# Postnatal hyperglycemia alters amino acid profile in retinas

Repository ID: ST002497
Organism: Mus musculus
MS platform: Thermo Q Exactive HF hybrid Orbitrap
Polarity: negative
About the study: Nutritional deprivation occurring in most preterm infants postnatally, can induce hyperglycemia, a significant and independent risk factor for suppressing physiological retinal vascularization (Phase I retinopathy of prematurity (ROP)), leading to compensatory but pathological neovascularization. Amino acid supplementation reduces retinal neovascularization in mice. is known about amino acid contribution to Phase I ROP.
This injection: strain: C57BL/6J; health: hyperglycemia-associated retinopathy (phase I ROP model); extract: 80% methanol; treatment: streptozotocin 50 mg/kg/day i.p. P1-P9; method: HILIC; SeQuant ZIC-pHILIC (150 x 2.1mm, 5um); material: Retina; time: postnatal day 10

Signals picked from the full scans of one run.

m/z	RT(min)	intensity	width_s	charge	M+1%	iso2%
180.9899	10.14	4.4e4	13	-	-	-
138.8745	10.14	4.4e4	14	-	-	-
118.9505	10.14	3.8e4	27	-	-	-
271.9595	10.14	3.1e4	11	-	-	-
188.0666	10.14	2.6e4	18	-	-	-
319.0059	10.14	2.4e4	10	-	-	-
326.7592	10.14	2.0e4	15	-	-	-
91.0388	10.14	2.0e4	21	-	-	-
201.8011	10.14	1.8e4	27	-	-	-
220.7756	10.14	1.6e4	15	-	-	-
176.8251	10.17	1.0e5	17	-	-	-
254.8815	10.17	9.1e4	13	-	-	-
171.8331	10.17	6.3e4	15	-	-	-
136.8763	10.17	4.4e4	14	-	-	-
132.0554	10.17	2.6e4	6	-	-	-
230.0662	10.17	1.9e4	14	-	-	-
330.8611	10.17	1.8e4	8	-	-	-
174.0397	10.19	1.4e5	17	1	8	-
96.9516	10.19	1.3e5	11	-	-	-
96.9862	10.19	1.2e5	18	-	-	-
161.0081	10.19	1.0e5	18	-	-	-
252.8835	10.19	7.3e4	14	-	-	-
161.0557	10.19	5.0e4	15	-	-	-
98.9482	10.19	4.9e4	6	-	-	-
98.9838	10.19	4.5e4	17	-	-	-
218.0300	10.19	4.1e4	8	-	-	-
370.0139	10.19	3.6e4	10	-	-	-
269.0138	10.19	2.4e4	10	-	-	-
157.0010	10.19	2.0e4	6	-	-	-
272.7946	10.19	1.9e4	13	-	-	-
130.8880	10.19	1.7e4	7	-	-	-
289.0692	10.19	1.6e4	11	-	-	-
312.9079	10.22	1.5e5	11	1	25	50
238.9601	10.22	1.3e5	10	-	-	-
97.9719	10.22	1.3e5	17	-	-	-
418.1119	10.22	1.2e5	13	1	14	31
236.9622	10.22	1.2e5	10	-	-	-
150.8855	10.22	1.1e5	17	-	-	-
152.8825	10.22	1.0e5	17	-	-	-
162.8380	10.22	9.2e4	23	-	-	-
160.8409	10.22	9.2e4	23	-	-	-
132.9531	10.22	8.0e4	15	-	-	-
268.8006	10.22	7.4e4	15	-	-	-
329.9222	10.22	7.3e4	10	-	-	-
270.7977	10.22	5.7e4	17	-	-	-
266.8036	10.22	5.0e4	15	-	-	-
176.0554	10.22	4.1e4	13	-	-	-
372.0120	10.22	3.9e4	8	-	-	-
229.0562	10.22	3.8e4	17	-	-	-
126.9024	10.22	3.7e4	15	-	-	-
164.8351	10.22	3.4e4	14	-	-	-
212.8386	10.22	3.1e4	17	-	-	-
248.0537	10.22	3.1e4	18	-	-	-
276.9311	10.22	3.0e4	13	-	-	-
161.8411	10.22	2.9e4	11	-	-	-
336.8980	10.22	2.4e4	14	-	-	-
128.8994	10.22	2.1e4	15	-	-	-
263.0881	10.22	2.1e4	7	-	-	-
185.0212	10.22	1.9e4	11	-	-	-
328.7563	10.22	1.7e4	14	-	-	-
128.8910	10.22	1.6e4	7	-	-	-
140.8714	10.22	1.6e4	15	-	-	-
268.9010	10.22	1.6e4	15	-	-	-
209.9335	10.24	1.4e5	11	-	-	-
206.0298	10.24	1.3e5	15	1	9	-
114.0297	10.24	1.3e5	13	-	-	-
118.9170	10.24	8.7e4	10	-	-	-
246.0567	10.24	8.1e4	18	-	-	-
288.9085	10.24	7.4e4	13	-	-	-
351.0572	10.24	6.5e4	14	-	-	-
98.9832	10.24	6.4e4	14	-	-	-
158.0326	10.24	6.1e4	10	-	-	-
209.9884	10.24	5.9e4	23	-	-	-
146.8656	10.24	5.6e4	11	-	-	-
232.9241	10.24	5.5e4	11	-	-	-
152.8709	10.24	5.2e4	17	-	-	-
144.8685	10.24	5.2e4	11	-	-	-
211.9303	10.24	4.7e4	15	-	-	-
258.9205	10.24	4.4e4	10	-	-	-
311.9116	10.24	3.7e4	10	-	-	-
70.9448	10.24	3.6e4	10	-	-	-
294.9931	10.24	3.3e4	11	-	-	-
287.9112	10.24	2.9e4	13	-	-	-
212.9276	10.24	2.8e4	17	-	-	-
76.9577	10.24	2.8e4	25	-	-	-
190.0065	10.24	2.7e4	17	-	-	-
130.0134	10.24	2.6e4	11	-	-	-
252.9410	10.24	2.5e4	11	-	-	-
189.0758	10.24	2.3e4	13	-	-	-
390.8856	10.24	2.1e4	10	-	-	-
264.7806	10.24	2.0e4	13	-	-	-
204.8245	10.24	2.0e4	13	-	-	-
175.0714	10.24	2.0e4	15	-	-	-
211.9854	10.24	1.9e4	26	-	-	-
364.8888	10.24	1.8e4	13	-	-	-
148.8627	10.24	1.8e4	10	-	-	-
140.0091	10.24	1.7e4	15	-	-	-
110.9333	10.24	1.7e4	19	-	-	-
304.0156	10.24	1.7e4	19	-	-	-
260.7866	10.24	1.7e4	14	-	-	-
212.8861	10.24	1.6e4	21	-	-	-
285.0451	10.26	1.2e5	11	-	-	-
244.0224	10.26	1.1e5	14	-	-	-
154.8680	10.26	4.2e4	15	-	-	-
108.9362	10.26	3.3e4	23	-	-	-
192.0504	10.26	3.3e4	10	-	-	-
246.0196	10.26	3.2e4	17	-	-	-
198.9534	10.26	3.1e4	13	-	-	-
346.0720	10.26	2.6e4	10	-	-	-
262.7836	10.26	2.3e4	15	-	-	-
154.9271	10.26	2.2e4	21	-	-	-
112.0109	10.26	2.0e4	49	-	-	-
159.8441	10.26	1.8e4	14	-	-	-
207.0673	10.26	1.6e4	8	-	-	-
120.9476	10.26	1.6e4	27	-	-	-
134.8649	10.29	1.4e5	29	-	-	-
344.0750	10.29	8.1e4	10	-	-	-
199.8041	10.29	8.0e4	26	-	-	-
262.9955	10.29	7.6e4	11	-	-	-
260.9974	10.29	7.5e4	11	-	-	-
174.9849	10.29	5.0e4	37	-	-	-
154.8796	10.29	3.9e4	19	-	-	-
100.9698	10.29	3.7e4	14	-	-	-
138.8590	10.29	2.8e4	12	-	-	-
353.0542	10.29	2.6e4	11	-	-	-
222.8558	10.29	2.5e4	12	-	-	-
72.9419	10.29	2.4e4	10	-	-	-
363.0225	10.29	2.1e4	9	-	-	-
159.0652	10.29	2.1e4	21	-	-	-
171.8305	10.29	2.0e4	25	-	-	-
231.0634	10.29	2.0e4	10	-	-	-
95.9846	10.29	1.8e4	17	-	-	-
247.0399	10.29	1.7e4	18	-	-	-
174.8262	10.31	1.5e5	25	1	18	48
134.8935	10.31	1.5e5	18	-	-	-
169.8325	10.31	6.5e4	26	-	-	-
256.0491	10.31	5.7e4	35	-	-	-
284.0488	10.31	3.6e4	11	-	-	-
185.0116	10.31	3.4e4	15	-	-	-
308.9303	10.31	3.4e4	14	-	-	-
310.9273	10.31	3.1e4	15	-	-	-
222.8536	10.31	2.7e4	19	-	-	-
113.9877	10.31	2.4e4	40	-	-	-
366.0571	10.31	2.4e4	11	-	-	-
97.0206	10.31	2.1e4	14	-	-	-
214.8832	10.31	1.8e4	19	-	-	-
288.1197	10.33	1.3e5	18	1	11	-
195.8099	10.33	1.2e5	26	-	-	-
136.8620	10.33	9.8e4	19	-	-	-
167.8357	10.33	7.0e4	26	-	-	-
68.9945	10.33	4.4e4	25	-	-	-
89.0383	10.33	2.7e4	17	-	-	-
204.0036	10.33	2.7e4	12	-	-	-
274.9508	10.33	2.0e4	17	-	-	-
133.0507	10.33	2.0e4	8	-	-	-
226.9347	10.35	1.1e5	7	-	-	-
227.0589	10.35	8.9e4	23	1	10	50
98.9479	10.35	5.1e4	5	-	-	-
82.9529	10.35	4.3e4	12	-	-	-
136.8905	10.35	4.1e4	21	-	-	-
228.9312	10.35	3.6e4	18	-	-	-
371.1364	10.35	2.2e4	8	-	-	-
84.9500	10.35	2.1e4	16	-	-	-
94.9965	10.35	1.9e4	10	-	-	-
91.0289	10.35	1.9e4	31	-	-	-
135.8936	10.35	1.8e4	19	-	-	-
310.1021	10.35	1.6e4	16	-	-	-
145.0509	10.38	3.1e4	8	-	-	-
272.9536	10.38	2.7e4	9	-	-	-
214.9947	10.40	7.0e4	10	-	-	-
216.9918	10.40	3.2e4	10	-	-	-
89.0078	10.40	2.5e4	18	-	-	-
263.0704	10.40	1.9e4	22	-	-	-
89.0391	10.40	1.7e4	10	-	-	-
124.9997	10.42	4.0e4	16	-	-	-
257.8187	10.42	2.6e4	7	-	-	-
255.8217	10.42	2.4e4	5	-	-	-
239.0297	10.42	2.3e4	10	-	-	-
213.0161	10.42	1.7e4	13	-	-	-
125.8989	10.44	1.1e5	8	-	-	-
203.0529	10.44	4.0e4	11	-	-	-
664.1181	10.44	3.4e4	19	1	34	-
191.0664	10.44	3.1e4	25	-	-	-
179.0176	10.44	3.1e4	12	-	-	-
241.0186	10.44	2.3e4	10	-	-	-
331.5547	10.44	2.1e4	8	-	-	-
93.0177	10.46	3.3e4	10	-	-	-
154.0264	10.49	5.2e4	13	-	-	-
122.9664	10.49	3.8e4	13	-	-	-
194.9391	10.49	2.7e4	12	-	-	-
156.9420	10.51	6.0e4	13	-	-	-
239.1144	10.51	5.9e4	15	1	17	-
162.9590	10.51	4.8e4	12	-	-	-
188.9384	10.51	4.5e4	12	-	-	-
94.9959	10.51	3.4e4	27	-	-	-
194.9902	10.51	3.2e4	16	-	-	-
222.9142	10.51	2.2e4	12	-	-	-
134.9719	10.51	2.0e4	12	-	-	-
166.9564	10.54	3.2e4	13	-	-	-
344.1097	10.54	2.9e4	14	-	-	-
184.9670	10.54	2.7e4	14	-	-	-
211.0830	10.54	2.4e4	16	-	-	-
302.0726	10.54	2.2e4	15	-	-	-
173.9565	10.54	2.1e4	12	-	-	-
195.0992	10.54	1.8e4	13	-	-	-
189.0872	10.56	1.4e5	15	1	9	-
347.0253	10.56	1.0e5	12	1	14	-
239.0767	10.56	6.9e4	19	1	9	-
154.9462	10.56	2.6e4	14	-	-	-
364.0520	10.56	2.2e4	12	-	-	-
203.0100	10.56	1.6e4	12	-	-	-
387.0779	10.58	1.2e5	14	1	15	-
149.0443	10.58	2.2e4	20	-	-	-
116.9273	10.61	4.5e4	14	-	-	-
390.0196	10.61	4.3e4	12	-	-	-
94.9630	10.61	3.2e4	21	-	-	-
218.0775	10.61	2.8e4	22	-	-	-
206.0485	10.61	2.3e4	16	-	-	-
89.0084	10.61	2.0e4	23	-	-	-
194.9050	10.61	1.6e4	13	-	-	-
357.0672	10.63	8.3e4	15	1	17	-
373.0555	10.63	4.0e4	17	-	-	-
253.0309	10.63	2.1e4	21	-	-	-
91.0384	10.63	1.8e4	15	-	-	-
766.1088	10.66	8.0e4	15	1	26	-
254.6973	10.66	7.3e4	16	3	25	-
715.1015	10.66	4.9e4	13	1	20	-
274.9809	10.66	3.3e4	16	-	-	-
402.0129	10.66	2.0e4	12	-	-	-
401.0570	10.68	1.3e5	13	1	12	-
381.0308	10.68	1.3e5	12	1	13	-
272.0230	10.68	1.0e5	9	1	11	-
586.1405	10.68	3.3e4	10	-	-	-
300.0391	10.68	3.1e4	16	-	-	-
170.9959	10.68	2.9e4	16	-	-	-
327.0864	10.68	2.5e4	12	-	-	-
528.0918	10.68	1.9e4	10	-	-	-
424.0328	10.71	1.2e5	13	1	12	-
536.0671	10.71	4.1e4	9	-	-	-
282.0650	10.71	3.4e4	23	-	-	-
181.0299	10.71	2.8e4	10	-	-	-
520.0718	10.71	1.9e4	10	-	-	-
537.0988	10.71	1.6e4	13	-	-	-
134.0460	10.76	1.3e5	13	-	-	-
211.0005	10.76	7.4e4	23	-	-	-
127.8961	10.76	4.8e4	51	-	-	-
522.0879	10.76	4.5e4	12	-	-	-
299.0373	10.76	2.6e4	10	-	-	-
220.0277	10.76	2.1e4	16	-	-	-
89.0383	10.76	2.0e4	16	-	-	-
396.0604	10.76	1.8e4	9	-	-	-
268.1035	10.76	1.7e4	19	-	-	-
487.0959	10.76	1.7e4	10	-	-	-
272.0443	10.76	1.7e4	13	-	-	-
204.0327	10.76	1.6e4	20	-	-	-
499.1073	10.78	7.0e4	13	1	16	-
486.0560	10.78	3.5e4	10	-	-	-
232.0819	10.78	3.0e4	13	-	-	-
358.1350	10.78	2.4e4	15	-	-	-
236.0042	10.80	8.3e4	25	-	-	-
298.0356	10.80	4.7e4	16	-	-	-
131.0337	10.80	4.2e4	19	-	-	-
309.1089	10.80	2.7e4	19	-	-	-
338.0728	10.80	2.0e4	16	-	-	-
74.0235	10.83	1.0e5	18	-	-	-
146.0447	10.83	9.3e4	16	-	-	-
231.0980	10.83	8.9e4	20	-	-	-
357.0461	10.83	8.1e4	16	-	-	-
271.1020	10.83	3.7e4	14	-	-	-
298.1139	10.83	3.7e4	12	-	-	-
257.0985	10.83	2.5e4	13	-	-	-
72.0078	10.83	1.9e4	16	-	-	-
88.0536	10.85	1.3e5	7	-	-	-
309.0936	10.85	8.4e4	13	-	-	-
603.1586	10.85	4.6e4	13	-	-	-
124.9998	10.85	4.5e4	13	-	-	-
173.0445	10.85	2.4e4	20	-	-	-
339.0354	10.85	2.4e4	12	-	-	-
477.1250	10.88	1.0e5	15	1	16	-
315.0881	10.88	7.5e4	12	-	-	-
274.1769	10.88	6.7e4	15	-	-	-
168.0421	10.88	4.6e4	16	-	-	-
93.0177	10.88	4.6e4	20	-	-	-
165.0575	10.88	3.9e4	12	-	-	-
78.9578	10.88	3.7e4	17	-	-	-
297.0774	10.88	3.7e4	12	-	-	-
94.9624	10.88	3.2e4	40	-	-	-
345.1047	10.88	2.6e4	7	-	-	-
192.9874	10.88	2.2e4	15	-	-	-
739.2645	10.88	2.0e4	7	-	-	-
137.0344	10.88	2.0e4	15	-	-	-
249.1198	10.88	1.7e4	10	-	-	-
323.0728	10.88	1.6e4	10	-	-	-
125.8991	10.90	1.4e5	38	-	-	-
125.8979	10.90	8.3e4	37	-	-	-
608.1950	10.90	5.2e4	13	-	-	-
226.0478	10.90	4.1e4	15	-	-	-
241.0714	10.90	3.9e4	13	-	-	-
355.1001	10.90	3.5e4	10	-	-	-
307.1135	10.90	3.4e4	15	-	-	-
242.0793	10.90	3.0e4	13	-	-	-
307.0667	10.90	2.5e4	16	-	-	-
91.0053	10.90	1.7e4	37	-	-	-
158.1255	10.90	1.6e4	9	-	-	-
186.0187	10.92	1.1e5	17	-	-	-
87.9941	10.92	5.6e4	10	-	-	-
337.0896	10.92	5.4e4	10	-	-	-
93.0446	10.92	4.1e4	12	-	-	-
110.0711	10.92	3.8e4	18	-	-	-
309.1313	10.92	3.0e4	9	-	-	-
411.1647	10.92	2.9e4	10	-	-	-
341.1496	10.92	2.4e4	16	-	-	-
212.8338	10.92	2.2e4	30	-	-	-
202.0824	10.92	2.1e4	20	-	-	-
302.0686	10.92	1.9e4	9	-	-	-
305.0625	10.92	1.6e4	7	-	-	-
523.2706	10.95	1.5e5	9	1	17	-
97.0270	10.95	1.3e5	15	-	-	-
89.0362	10.95	1.1e5	15	-	-	-
214.0438	10.95	1.0e5	18	-	-	-
304.0783	10.95	8.9e4	18	-	-	-
165.0560	10.95	7.3e4	12	-	-	-
218.0663	10.95	6.9e4	20	-	-	-
322.0889	10.95	6.1e4	17	-	-	-
116.9333	10.95	5.5e4	46	-	-	-
131.0449	10.95	5.4e4	17	-	-	-
518.2345	10.95	4.5e4	10	-	-	-
154.0953	10.95	4.2e4	17	-	-	-
162.0689	10.95	3.8e4	10	-	-	-
649.3045	10.95	3.7e4	12	-	-	-
785.4100	10.95	3.5e4	10	-	-	-
143.0702	10.95	3.3e4	65	-	-	-
285.0217	10.95	3.1e4	17	-	-	-
114.9351	10.97	1.1e5	59	-	-	-
540.0540	10.97	1.0e5	18	1	21	-
654.3407	10.97	9.5e4	9	-	-	-
253.0017	10.97	8.6e4	21	-	-	-
663.1060	10.97	8.2e4	15	-	-	-
262.1285	10.97	5.2e4	12	-	-	-
155.0581	10.97	4.2e4	18	-	-	-
154.0260	10.97	4.0e4	12	-	-	-
299.0783	10.97	2.8e4	12	-	-	-
214.8320	10.97	2.5e4	17	-	-	-
628.5131	10.97	2.3e4	16	-	-	-
227.2009	10.97	2.2e4	16	-	-	-
162.0752	10.97	2.1e4	9	-	-	-
302.0992	10.97	2.0e4	7	-	-	-
545.2530	10.97	1.7e4	10	-	-	-
363.0736	10.97	1.6e4	9	-	-	-
793.1723	11.00	8.1e4	12	1	36	-
285.1311	11.00	4.7e4	10	-	-	-
321.1048	11.00	4.1e4	15	-	-	-
174.8965	11.00	3.8e4	21	-	-	-
416.2009	11.00	2.9e4	12	-	-	-
286.0600	11.00	2.5e4	15	-	-	-
175.1494	11.02	8.6e4	15	-	-	-
349.0410	11.02	5.6e4	12	-	-	-
432.1272	11.02	4.4e4	12	-	-	-
300.1198	11.02	4.3e4	17	-	-	-
261.2072	11.02	1.7e4	7	-	-	-
568.2334	11.05	8.2e4	9	-	-	-
310.1252	11.05	3.0e4	18	-	-	-
830.3728	11.05	2.7e4	10	-	-	-
366.0672	11.05	2.6e4	7	-	-	-
174.8980	11.07	1.5e5	11	-	-	-
386.1461	11.07	8.0e4	8	-	-	-
121.0395	11.07	7.1e4	23	-	-	-
87.9943	11.07	6.6e4	8	-	-	-
437.1634	11.07	5.4e4	9	-	-	-
255.0763	11.07	5.0e4	11	-	-	-
92.0463	11.11	1.4e5	14	-	-	-
373.0385	11.11	5.9e4	11	-	-	-
350.9349	11.11	5.9e4	10	-	-	-
562.1782	11.11	5.8e4	7	-	-	-
85.0283	11.11	5.3e4	29	-	-	-
175.9842	11.11	5.0e4	14	-	-	-
174.3852	11.11	2.3e4	13	-	-	-
125.0166	11.13	9.0e4	14	-	-	-
215.1142	11.13	7.8e4	14	-	-	-
277.0583	11.13	6.5e4	6	-	-	-
353.5399	11.13	2.8e4	17	-	-	-
259.0067	11.13	2.6e4	8	-	-	-
69.8358	11.13	1.7e4	20	-	-	-
238.0198	11.16	1.3e5	15	-	-	-
350.0488	11.16	1.3e5	13	-	-	-
201.0203	11.16	9.8e4	17	-	-	-
113.0232	11.16	9.1e4	16	-	-	-
371.0828	11.16	7.7e4	21	-	-	-
228.0805	11.16	7.3e4	12	-	-	-
102.0184	11.16	6.4e4	52	-	-	-
230.9816	11.16	3.4e4	8	-	-	-
135.0440	11.16	2.8e4	20	-	-	-
91.0388	11.16	2.5e4	13	-	-	-
249.0545	11.16	2.4e4	12	-	-	-
72.9918	11.16	2.3e4	15	-	-	-
322.0209	11.18	1.4e5	11	-	-	-
175.1070	11.18	8.2e4	16	-	-	-
176.0689	11.18	6.3e4	11	-	-	-
222.8565	11.18	4.0e4	25	-	-	-
174.3887	11.18	3.8e4	12	-	-	-
